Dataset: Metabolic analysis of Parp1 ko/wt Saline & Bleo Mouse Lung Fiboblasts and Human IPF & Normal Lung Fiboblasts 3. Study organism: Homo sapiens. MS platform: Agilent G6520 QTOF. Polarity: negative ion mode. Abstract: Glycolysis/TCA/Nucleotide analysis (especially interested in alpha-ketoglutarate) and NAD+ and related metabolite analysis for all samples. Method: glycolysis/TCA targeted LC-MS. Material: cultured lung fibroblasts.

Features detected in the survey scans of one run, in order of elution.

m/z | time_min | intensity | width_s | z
171.100 | 14.87 | 8.0e2 | 10 | -
250.974 | 14.87 | 6.0e2 | 14 | -
192.957 | 14.87 | 5.3e2 | 31 | -
162.837 | 14.88 | 6.2e2 | 9 | -
197.808 | 14.90 | 7.3e2 | 10 | -
305.018 | 14.90 | 6.9e2 | 8 | -
327.015 | 14.90 | 6.1e2 | 67 | -
312.903 | 14.92 | 7.6e2 | 9 | -
195.807 | 14.92 | 6.7e2 | 11 | -
223.018 | 14.92 | 6.0e2 | 15 | -
940.004 | 14.92 | 5.0e2 | 11 | -
241.214 | 14.95 | 9.4e2 | 20 | -
136.935 | 14.95 | 6.6e2 | 19 | -
118.970 | 14.95 | 4.6e2 | 8 | -
176.985 | 14.98 | 4.9e2 | 16 | -
193.053 | 15.00 | 6.6e2 | 30 | -
994.022 | 15.02 | 4.7e2 | 10 | -
130.087 | 15.03 | 7.0e2 | 80 | -
345.086 | 15.05 | 5.9e2 | 18 | -
366.885 | 15.05 | 5.2e2 | 10 | -
332.916 | 15.05 | 5.1e2 | 14 | -
115.040 | 15.05 | 4.8e2 | 9 | -
214.914 | 15.07 | 5.9e2 | 34 | -
235.177 | 15.07 | 5.0e2 | 23 | -
487.284 | 15.08 | 9.7e2 | 77 | -
248.040 | 15.08 | 7.9e2 | 10 | -
227.200 | 15.08 | 6.0e2 | 7 | -
159.844 | 15.08 | 5.5e2 | 16 | -
364.888 | 15.10 | 9.5e2 | 21 | -
785.983 | 15.10 | 7.7e2 | 8 | -
305.018 | 15.10 | 6.6e2 | 6 | -
387.023 | 15.10 | 5.1e2 | 13 | -
142.019 | 15.10 | 4.8e2 | 16 | -
603.955 | 15.10 | 4.6e2 | 17 | -
909.055 | 15.12 | 7.4e2 | 47 | -
1080.008 | 15.13 | 7.5e2 | 91 | -
209.932 | 15.15 | 9.3e2 | 28 | -
336.894 | 15.15 | 7.6e2 | 10 | -
212.929 | 15.15 | 6.6e2 | 30 | -
235.181 | 15.18 | 4.9e2 | 16 | -
